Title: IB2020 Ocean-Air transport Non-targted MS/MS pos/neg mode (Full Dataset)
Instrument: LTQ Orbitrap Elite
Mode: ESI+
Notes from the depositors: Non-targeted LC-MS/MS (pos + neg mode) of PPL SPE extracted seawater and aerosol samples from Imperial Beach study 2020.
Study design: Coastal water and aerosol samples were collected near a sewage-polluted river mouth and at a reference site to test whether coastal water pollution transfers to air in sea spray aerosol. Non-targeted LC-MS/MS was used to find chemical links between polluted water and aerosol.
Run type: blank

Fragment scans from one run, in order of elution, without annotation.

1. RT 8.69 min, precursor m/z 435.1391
mz <- c(412.1226, 430.1334, 407.1176, 389.1065, 413.1254, 435.1384, 394.1106, 431.1359, 408.1205, 369.0806)
intensity <- c(999, 610, 586, 175, 153, 152, 102, 98, 79, 59)

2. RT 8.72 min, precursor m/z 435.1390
mz <- c(412.1225, 407.1173, 430.1332, 389.1064, 413.1253, 435.1383, 408.1201, 369.0804, 431.1359, 394.1104, 351.0704, 390.1096)
intensity <- c(999, 899, 674, 258, 160, 159, 134, 134, 121, 102, 72, 43)

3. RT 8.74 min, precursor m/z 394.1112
mz <- c(389.1070, 369.0809, 390.1105, 394.1109, 351.0707, 370.0834, 367.0649, 371.0956, 145.1008, 195.0097, 273.1296, 269.0981, 365.0715, 335.0235, 387.0906, 355.0655, 392.0970, 176.9993)
intensity <- c(999, 423, 199, 196, 130, 99, 94, 85, 75, 61, 57, 53, 50, 49, 47, 46, 42, 40)

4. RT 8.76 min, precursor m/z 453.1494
mz <- c(430.1327, 448.1432, 412.1231, 453.1517, 407.1148)
intensity <- c(999, 436, 210, 95, 79)

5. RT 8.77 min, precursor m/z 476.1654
mz <- c(257.0618, 430.1097, 243.0462, 271.0773, 453.1247, 229.0309, 132.9584, 155.9736, 387.0162, 373.0017, 440.1170, 408.1295, 355.0274, 358.0163, 167.9296, 147.1160, 412.0965)
intensity <- c(999, 975, 865, 211, 191, 176, 92, 84, 59, 55, 55, 45, 42, 40, 39, 38, 37)

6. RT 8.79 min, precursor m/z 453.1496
mz <- c(430.1330, 448.1430, 412.1219, 453.1496, 407.1157, 389.1056)
intensity <- c(999, 477, 185, 121, 72, 32)

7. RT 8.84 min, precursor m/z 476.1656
mz <- c(430.1097, 285.0930, 326.9615, 453.1255, 337.0540, 271.0772, 229.0296, 294.9728, 298.9317, 387.0592, 415.0490, 360.0724)
intensity <- c(999, 610, 296, 196, 143, 100, 100, 66, 47, 43, 37, 34)

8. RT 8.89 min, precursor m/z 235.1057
mz <- c(235.1058, 151.0388, 111.0534, 152.0421)
intensity <- c(999, 578, 225, 25)

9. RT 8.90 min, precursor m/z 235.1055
mz <- c(235.1055, 151.0387, 111.0533, 152.0421)
intensity <- c(999, 491, 191, 23)

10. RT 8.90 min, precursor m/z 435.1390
mz <- c(407.1173, 412.1226, 389.1065, 430.1341, 369.0804, 435.1399, 394.1105)
intensity <- c(999, 310, 271, 227, 133, 32, 30)

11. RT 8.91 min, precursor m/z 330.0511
mz <- c(325.0457, 307.0351, 330.0509, 289.0233)
intensity <- c(999, 729, 169, 41)

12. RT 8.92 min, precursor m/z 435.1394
mz <- c(407.1177, 389.1069, 412.1229, 430.1340, 369.0808, 435.1389, 394.1104)
intensity <- c(999, 276, 257, 192, 132, 32, 31)

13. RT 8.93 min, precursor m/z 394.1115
mz <- c(389.1069, 369.0808, 390.1103, 370.0836, 367.0651, 387.0913, 392.0964, 371.0968, 269.0981, 353.0833, 351.0711, 394.1109, 365.0722, 379.0860, 195.0098, 349.0559, 267.0822, 341.0496)
intensity <- c(999, 689, 233, 149, 110, 64, 58, 58, 57, 50, 46, 43, 43, 42, 39, 34, 33, 32)

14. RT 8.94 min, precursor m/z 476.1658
mz <- c(430.1096, 312.9456, 453.1276, 280.9560, 267.9493, 394.1129, 374.0873, 315.9703, 121.0646, 339.9959, 105.0698, 364.0796)
intensity <- c(999, 408, 165, 92, 56, 44, 44, 38, 34, 34, 32, 32)

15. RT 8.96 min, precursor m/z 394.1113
mz <- c(389.1066, 369.0805, 390.1104, 370.0832, 367.0649, 371.0949, 387.0914, 392.0962, 269.0978, 353.0825, 351.0713, 394.1104, 365.0711, 379.0858, 195.0097, 267.0822, 341.0497, 361.0751)
intensity <- c(999, 718, 183, 139, 115, 68, 68, 64, 58, 54, 52, 48, 48, 42, 42, 35, 32, 31)

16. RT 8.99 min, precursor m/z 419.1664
mz <- c(391.1432, 361.2335, 409.1550, 394.0929, 247.1651, 149.9390, 361.0490, 320.9850, 196.0101, 123.8438, 378.1262, 370.2294, 185.0234, 94.8762, 53.0545, 85.0680)
intensity <- c(999, 558, 491, 446, 320, 299, 248, 245, 226, 218, 217, 215, 205, 198, 196, 194)

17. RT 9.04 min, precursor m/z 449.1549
mz <- c(426.1389, 444.1495, 421.1338, 403.1228, 449.1550, 408.1268, 383.0968, 313.0185, 299.0032, 427.1415)
intensity <- c(999, 792, 592, 163, 144, 120, 67, 39, 34, 33)

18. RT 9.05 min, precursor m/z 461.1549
mz <- c(438.1380, 456.1488, 433.1330, 415.1217, 461.1564, 420.1269, 395.0937)
intensity <- c(999, 851, 710, 202, 119, 107, 61)

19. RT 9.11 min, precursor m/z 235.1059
mz <- c(235.1056, 151.0387, 111.0533)
intensity <- c(999, 456, 164)

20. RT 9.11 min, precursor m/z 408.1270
mz <- c(403.1228, 383.0968, 404.1268, 365.0864, 384.0995, 408.1270, 381.0813, 287.1453, 369.0808, 131.0874, 203.0514, 401.1072, 217.0672, 406.1130, 284.1212, 385.1124, 283.1141, 145.1010)
intensity <- c(999, 753, 221, 197, 172, 154, 149, 105, 105, 87, 83, 82, 81, 75, 72, 69, 66, 63)

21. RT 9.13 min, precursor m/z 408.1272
mz <- c(403.1232, 383.0972, 404.1270, 408.1274, 384.0999, 365.0871, 381.0815, 145.1011, 385.1126, 283.1141, 369.0815, 406.1127, 401.1079, 287.1459, 284.1209, 131.0854, 281.0989, 367.1048)
intensity <- c(999, 619, 256, 169, 168, 157, 129, 77, 77, 71, 65, 57, 57, 53, 52, 46, 45, 41)

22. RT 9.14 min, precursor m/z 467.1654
mz <- c(444.1492, 462.1602, 426.1375, 467.1642, 421.1322, 403.1246, 408.1328)
intensity <- c(999, 523, 223, 148, 87, 55, 32)

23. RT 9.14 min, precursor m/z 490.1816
mz <- c(444.1258, 257.0625, 243.0468, 271.0778, 467.1396, 155.9752, 326.9629, 132.9587, 323.0441, 355.0328, 422.1453, 373.0034, 376.0845, 62.0157, 304.2743, 364.1048, 105.0700, 75.0013)
intensity <- c(999, 911, 699, 600, 248, 112, 85, 70, 66, 63, 50, 39, 37, 37, 36, 36, 36, 34)

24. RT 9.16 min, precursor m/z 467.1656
mz <- c(444.1490, 462.1600, 426.1372, 467.1628, 421.1320)
intensity <- c(999, 442, 191, 115, 66)

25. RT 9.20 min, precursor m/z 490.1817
mz <- c(444.1257, 271.0779, 243.0467, 285.0937, 229.0311, 257.0627, 467.1436, 337.0550, 132.9583, 369.0451, 323.0403, 409.1327, 155.9747, 351.0322, 164.9486, 344.0002, 88.0535, 328.0663)
intensity <- c(999, 521, 500, 495, 493, 269, 193, 101, 100, 62, 61, 60, 53, 51, 40, 39, 39, 38)

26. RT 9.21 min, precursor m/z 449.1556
mz <- c(421.1337, 426.1391, 444.1497, 403.1230, 449.1542, 383.0972, 408.1253)
intensity <- c(999, 565, 476, 205, 109, 105, 68)

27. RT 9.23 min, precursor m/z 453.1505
mz <- c(448.1454, 425.1301, 248.0861, 234.0704, 235.0782, 430.1348, 313.0195, 355.0655, 341.0504, 290.1330, 233.0262, 369.0822, 249.0937, 289.0868, 221.0624, 220.0550, 453.1520, 315.0345)
intensity <- c(999, 564, 455, 382, 359, 316, 180, 175, 162, 148, 144, 136, 130, 126, 126, 111, 108, 107)

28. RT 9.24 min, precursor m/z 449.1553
mz <- c(421.1338, 426.1390, 444.1499, 403.1229, 383.0970, 449.1559, 408.1264)
intensity <- c(999, 377, 335, 214, 103, 59, 54)

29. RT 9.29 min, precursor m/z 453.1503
mz <- c(425.1302, 448.1462, 234.0706, 355.0654, 220.0553, 313.0197, 221.0630, 430.1363, 369.0815, 301.0201, 248.0858, 290.1337, 235.0780, 341.0508, 315.0353, 443.1409, 303.1035, 289.1257)
intensity <- c(999, 894, 819, 553, 458, 433, 346, 270, 262, 243, 208, 196, 195, 164, 160, 153, 144, 133)

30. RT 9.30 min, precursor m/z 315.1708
mz <- c(315.1710, 170.0857, 154.1085, 171.0892, 153.1024, 186.1650, 114.9612, 155.1122)
intensity <- c(999, 874, 465, 65, 41, 41, 40, 36)

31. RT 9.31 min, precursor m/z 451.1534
mz <- c(423.1334, 446.1501, 232.0754, 428.1386, 218.0602, 405.1218, 311.0244, 219.0676, 299.0245, 385.0956, 422.1372, 367.0870, 246.0913, 288.1381, 233.0834, 441.1457, 451.1584, 325.0401)
intensity <- c(999, 439, 339, 275, 183, 180, 175, 157, 112, 111, 101, 98, 92, 83, 78, 67, 63, 60)

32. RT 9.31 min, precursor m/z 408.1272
mz <- c(403.1233, 383.0972, 404.1274, 384.0999, 381.0815, 406.1134, 401.1078, 367.0994, 385.1120, 365.0871, 408.1277, 379.0880, 393.1031, 283.1145, 363.0722, 281.0986, 209.0260, 355.0661)
intensity <- c(999, 726, 189, 142, 124, 84, 75, 69, 68, 67, 59, 57, 50, 48, 40, 38, 37, 36)

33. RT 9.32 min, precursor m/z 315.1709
mz <- c(315.1707, 170.0856, 154.1084, 186.1647, 153.1022, 114.9611)
intensity <- c(999, 636, 316, 32, 31, 28)

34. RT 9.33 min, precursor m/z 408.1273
mz <- c(403.1233, 383.0972, 404.1271, 384.0999, 381.0815, 385.1121, 406.1133, 401.1077, 367.0993, 379.0880, 408.1272, 365.0865, 355.0658, 393.1024, 283.1142)
intensity <- c(999, 726, 193, 141, 117, 105, 89, 73, 70, 61, 51, 50, 44, 43, 34)

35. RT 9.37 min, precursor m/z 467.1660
mz <- c(444.1495, 462.1597, 426.1386, 421.1331, 467.1610, 368.0882, 68.1009, 77.0854, 154.0855, 455.7247, 325.7816, 434.5154, 215.8084, 198.9447, 134.0397, 145.0456, 102.0643)
intensity <- c(999, 474, 239, 194, 123, 41, 41, 39, 39, 38, 37, 37, 36, 36, 36, 36, 35)

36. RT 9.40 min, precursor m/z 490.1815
mz <- c(444.1259, 312.9461, 467.1402, 280.9573, 267.9486, 145.1746, 58.9235, 215.8701, 104.1066, 199.0339, 253.0602, 76.0807, 487.7555, 157.1785, 62.9059, 70.0809, 83.9112, 71.9916)
intensity <- c(999, 648, 181, 180, 97, 59, 58, 57, 57, 56, 56, 54, 53, 51, 50, 50, 49, 48)

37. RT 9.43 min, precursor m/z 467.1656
mz <- c(444.1488, 462.1610, 421.1354, 426.1375, 467.1621, 64.9297, 362.1408, 368.0790, 213.8911, 80.8728, 221.8021, 133.0847, 433.7431, 186.1283, 175.9489, 238.0322)
intensity <- c(999, 411, 257, 181, 133, 77, 76, 57, 57, 56, 54, 53, 51, 49, 49, 47)

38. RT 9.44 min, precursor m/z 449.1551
mz <- c(421.1331, 403.1224, 426.1385, 383.0959, 444.1494, 385.1111)
intensity <- c(999, 321, 147, 141, 116, 35)

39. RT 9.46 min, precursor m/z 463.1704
mz <- c(435.1492, 440.1542, 458.1651, 417.1384, 397.1123, 463.1674, 422.1424, 313.0189, 327.0347, 383.0976, 379.1012, 421.1347)
intensity <- c(999, 932, 890, 235, 177, 153, 138, 59, 59, 55, 49, 40)

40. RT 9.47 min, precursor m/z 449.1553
mz <- c(421.1335, 403.1227, 426.1388, 383.0967, 444.1493, 385.1115, 367.0989)
intensity <- c(999, 365, 179, 144, 129, 38, 31)

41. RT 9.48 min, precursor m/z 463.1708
mz <- c(435.1488, 440.1539, 458.1648, 417.1378, 463.1683, 397.1120, 422.1423, 313.0178, 327.0338, 379.1013, 299.0024, 341.0492)
intensity <- c(999, 960, 837, 235, 183, 140, 127, 50, 46, 45, 33, 32)

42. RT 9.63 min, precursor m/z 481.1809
mz <- c(458.1642, 476.1750, 440.1497, 435.1514, 481.1786, 260.7953, 280.9931, 123.0574, 152.0225, 126.8813, 271.3127, 448.1120, 469.7631, 156.1620, 62.9708, 384.2946, 99.0533, 120.9064)
intensity <- c(999, 537, 199, 141, 83, 40, 39, 37, 36, 36, 35, 34, 34, 33, 32, 31, 31, 30)

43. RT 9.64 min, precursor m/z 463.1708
mz <- c(435.1491, 440.1541, 458.1651, 417.1374, 463.1679, 422.1434, 397.1123, 379.0988)
intensity <- c(999, 606, 594, 200, 130, 79, 76, 34)

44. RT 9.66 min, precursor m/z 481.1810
mz <- c(458.1650, 476.1754, 440.1526, 481.1775, 435.1454, 279.1361, 312.6665, 84.8689, 325.1067, 103.9641, 154.8622, 275.7016, 314.3704, 51.9631)
intensity <- c(999, 502, 235, 102, 75, 45, 42, 42, 41, 41, 40, 38, 37, 34)

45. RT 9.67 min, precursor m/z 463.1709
mz <- c(435.1489, 440.1541, 458.1648, 417.1377, 463.1675, 397.1119, 422.1432)
intensity <- c(999, 548, 513, 211, 109, 99, 67)

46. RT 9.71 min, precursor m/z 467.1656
mz <- c(462.1609, 439.1450, 248.0856, 234.0703, 327.0351, 355.0646, 444.1509, 262.1013, 235.0780, 315.0343, 304.1483, 383.0970, 249.0936, 233.0257, 288.9821, 341.0504, 457.1515, 369.0797)
intensity <- c(999, 995, 703, 430, 310, 307, 303, 282, 268, 238, 228, 210, 203, 190, 189, 170, 143, 131)

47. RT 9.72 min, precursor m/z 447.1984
mz <- c(417.2087, 327.1765, 387.1974, 419.1769, 357.1870, 437.1859, 245.0618, 215.0520, 275.0729, 185.0413, 185.1530, 381.1133, 401.1652, 329.1464, 423.9016, 297.1714, 379.0869, 120.1160)
intensity <- c(999, 925, 860, 442, 399, 261, 236, 194, 140, 104, 95, 84, 72, 48, 47, 47, 46, 44)

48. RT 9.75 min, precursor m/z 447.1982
mz <- c(417.2081, 327.1760, 387.1974, 357.1864, 215.0524, 419.1783, 245.0627, 185.1539, 275.0746, 437.1844, 443.2064, 185.0416, 297.1680, 424.1366, 163.9278, 425.5204, 208.2158, 327.2086)
intensity <- c(999, 961, 902, 338, 200, 160, 150, 115, 113, 83, 49, 48, 44, 44, 42, 42, 39, 39)

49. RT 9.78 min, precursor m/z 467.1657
mz <- c(439.1452, 234.0705, 313.0196, 220.0554, 369.0812, 462.1600, 355.0750, 383.0971, 301.0193, 315.0358, 457.1556, 221.0631, 327.0346, 248.0869, 304.1479, 311.0897, 262.1024, 341.0511)
intensity <- c(999, 627, 422, 366, 353, 351, 333, 261, 214, 178, 177, 167, 164, 159, 146, 132, 130, 126)

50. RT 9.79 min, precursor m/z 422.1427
mz <- c(417.1384, 397.1122, 395.0967, 415.1227, 399.1262, 420.1284, 381.1147, 393.1028, 379.0975, 407.1181, 369.0807, 422.1458, 355.0660, 377.0857)
intensity <- c(999, 877, 141, 139, 136, 111, 98, 94, 70, 62, 53, 50, 39, 31)

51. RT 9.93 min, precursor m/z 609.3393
mz <- c(609.3386)
intensity <- c(999)

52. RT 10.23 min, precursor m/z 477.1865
mz <- c(449.1649, 454.1697, 472.1806, 431.1536, 411.1278, 436.1583, 447.2187, 417.2080)
intensity <- c(999, 440, 406, 203, 97, 63, 38, 33)

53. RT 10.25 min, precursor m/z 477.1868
mz <- c(449.1649, 454.1699, 472.1808, 431.1537, 411.1276, 436.1574, 447.2191, 395.1315)
intensity <- c(999, 361, 335, 206, 97, 52, 42, 32)

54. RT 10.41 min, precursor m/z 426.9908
mz <- c(426.9909, 315.1199, 301.1402, 167.1040, 189.0155, 328.0639, 247.1476, 276.0326, 250.1347, 411.9686, 384.9437, 331.0504, 346.0740, 303.0205, 317.0361, 370.9273, 313.0409)
intensity <- c(999, 65, 39, 37, 22, 16, 14, 13, 12, 10, 9, 9, 8, 7, 7, 5, 5)

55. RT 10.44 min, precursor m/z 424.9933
mz <- c(424.9923, 207.0168, 215.0898, 328.0652, 382.9465, 247.1485, 314.0902, 137.8714, 243.2065, 276.0349, 172.9208, 237.0019, 94.9002, 173.0905, 260.8591, 71.9206, 174.0974, 62.9417)
intensity <- c(999, 24, 16, 16, 13, 12, 9, 8, 8, 8, 8, 8, 8, 8, 8, 7, 7, 7)

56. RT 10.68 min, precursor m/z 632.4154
mz <- c(177.1266, 263.1620, 207.1005, 632.4233, 334.1548, 297.0968, 623.8325, 214.9361, 166.8408, 91.1051, 169.9078, 284.0628, 382.2946, 435.0071, 389.0137, 366.4340, 73.0264, 50.0618)
intensity <- c(999, 880, 724, 721, 390, 389, 383, 382, 372, 360, 359, 358, 357, 343, 340, 337, 331, 319)

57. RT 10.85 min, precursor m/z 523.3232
mz <- c(463.3022, 523.3154, 365.2655, 464.3056, 403.2811, 381.2991, 181.0471, 366.2692, 159.0682, 404.2841, 305.2451, 382.3019)
intensity <- c(999, 537, 293, 235, 180, 174, 56, 52, 47, 38, 34, 32)

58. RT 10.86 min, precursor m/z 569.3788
mz <- c(69.0444, 89.0579, 73.0278)
intensity <- c(999, 56, 43)

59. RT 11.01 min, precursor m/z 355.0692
mz <- c(91.0570, 285.0091, 355.0713, 303.0194, 268.9784, 286.9890, 114.0731, 73.0468, 109.0676, 95.0853, 304.9983, 123.1169, 69.0699, 227.2222, 213.9698, 316.8004, 264.2191, 117.0998)
intensity <- c(999, 767, 750, 474, 342, 262, 137, 94, 60, 53, 49, 46, 36, 35, 35, 34, 33, 30)

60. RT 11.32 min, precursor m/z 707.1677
mz <- c(707.1672, 423.1981, 533.3817, 519.3644, 211.0939, 197.0786, 227.1261, 497.3747, 213.1116, 534.3824, 520.3627, 511.3951, 298.3502, 206.8841, 408.7354, 377.0356, 693.3049, 598.4935)
intensity <- c(999, 238, 209, 182, 109, 79, 38, 37, 34, 34, 33, 32, 23, 23, 21, 21, 21, 21)

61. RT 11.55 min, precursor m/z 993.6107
mz <- c(993.6084, 481.2759, 535.3221, 681.3794, 313.2366, 536.3245, 682.3779, 482.2803, 735.4275, 201.1124, 881.4670, 401.2167, 314.2414, 129.0549, 882.4778, 437.3126, 409.5038, 920.1701)
intensity <- c(999, 212, 192, 110, 102, 85, 60, 55, 51, 45, 37, 37, 34, 28, 20, 14, 13, 13)

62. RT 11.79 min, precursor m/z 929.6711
mz <- c(929.6709, 227.2003, 228.2035, 187.8026, 902.5747, 84.0283, 77.9510, 605.4026, 88.9616, 57.9738, 97.9998, 132.9592)
intensity <- c(999, 165, 31, 20, 19, 19, 17, 16, 16, 16, 15, 15)

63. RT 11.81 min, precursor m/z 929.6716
mz <- c(929.6696, 227.1994, 174.8581, 167.8497, 297.9240, 258.2532, 470.4857, 168.9692, 96.1154, 447.3810, 617.7812, 504.8814, 227.9353, 63.0643, 51.0291, 443.7867)
intensity <- c(999, 104, 20, 20, 18, 18, 18, 17, 17, 16, 16, 16, 16, 16, 15, 15)

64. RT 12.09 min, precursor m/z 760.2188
mz <- c(299.0610, 167.0550, 301.0585, 359.0276, 361.0254, 300.0615, 239.0942, 91.0569, 360.0276, 225.0425, 417.0331, 344.9747, 355.0681, 149.0441, 357.0671, 415.0363, 240.0966, 346.9733)
intensity <- c(999, 603, 542, 541, 488, 447, 402, 310, 270, 207, 186, 178, 160, 136, 130, 120, 120, 117)

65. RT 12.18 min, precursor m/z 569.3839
mz <- c(569.3815, 401.1955, 83.0573, 540.6461, 248.7174, 259.1802, 235.0679, 429.5253)
intensity <- c(999, 51, 34, 26, 26, 25, 24, 24)

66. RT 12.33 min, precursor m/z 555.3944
mz <- c(315.1766, 314.1834, 313.1802, 263.1980, 264.2013)
intensity <- c(999, 558, 310, 78, 37)

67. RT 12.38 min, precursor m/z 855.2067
mz <- c(855.2046, 445.3186, 339.0627, 568.2872, 152.8476, 432.2017, 399.4379, 485.0400, 383.1095, 70.9249, 696.8078, 659.2984, 212.9729, 82.0214, 291.7529, 384.9901, 123.9519, 838.7976)
intensity <- c(999, 55, 47, 37, 37, 37, 35, 35, 34, 34, 33, 33, 33, 33, 32, 32, 31, 31)

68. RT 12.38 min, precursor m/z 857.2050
mz <- c(857.2029, 527.3495, 821.9064, 613.2944, 412.4716, 252.2823, 181.1774, 360.8708, 527.2314, 132.8696, 271.3133, 799.2993, 73.9189, 81.8868, 202.9011, 100.0814, 642.6819, 89.9499)
intensity <- c(999, 77, 50, 47, 37, 34, 33, 33, 33, 33, 31, 31, 31, 31, 30, 30, 30, 29)

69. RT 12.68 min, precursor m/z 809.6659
mz <- c(809.6641, 225.9482, 597.9667, 640.2564, 107.8866, 596.5255, 590.1454, 106.9055, 330.0634, 71.9542, 210.1209, 412.8515, 496.8264, 63.9971, 50.9595)
intensity <- c(999, 115, 76, 72, 69, 69, 65, 64, 64, 64, 62, 61, 59, 55, 51)

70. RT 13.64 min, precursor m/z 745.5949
mz <- c(489.3548, 745.5971, 195.0987, 467.3715, 325.0777, 551.5052, 272.9726, 409.1690, 573.4808, 109.1008, 339.0912, 475.3339, 461.3195, 239.2369, 286.9880, 254.9980, 268.9770, 181.0827)
intensity <- c(999, 761, 520, 386, 192, 178, 140, 113, 103, 92, 90, 78, 76, 73, 66, 64, 63, 61)

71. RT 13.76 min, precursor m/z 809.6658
mz <- c(809.6637, 766.5720, 182.8356, 390.1676, 636.8857, 659.1176, 147.9167, 491.8323, 280.1664, 669.8929, 96.0780, 425.7567, 281.1302, 250.0749, 114.8939, 464.4955, 489.7871, 651.0122)
intensity <- c(999, 110, 109, 78, 78, 72, 71, 71, 69, 67, 67, 66, 65, 64, 63, 62, 62, 61)

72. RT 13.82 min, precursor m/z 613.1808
mz <- c(358.0677, 357.0676, 356.0699, 91.0571, 239.0947, 240.0957, 301.0598, 300.0624, 241.0930, 355.0688, 299.0628, 167.0552, 302.0578, 376.0783, 421.9905, 287.0080, 242.0924, 374.0801)
intensity <- c(999, 819, 802, 569, 509, 432, 404, 375, 320, 295, 288, 266, 249, 220, 220, 190, 178, 166)

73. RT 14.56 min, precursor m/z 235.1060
mz <- c(235.1057, 151.0387, 111.0533, 131.9741, 229.9263, 224.9267, 113.9635, 207.0312, 214.8694, 226.8936)
intensity <- c(999, 503, 180, 71, 62, 41, 37, 28, 19, 19)

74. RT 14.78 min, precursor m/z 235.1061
mz <- c(235.1060, 151.0388, 111.0534, 131.9739, 229.9274, 224.9268, 113.9635, 154.9907)
intensity <- c(999, 510, 174, 59, 51, 33, 30, 18)
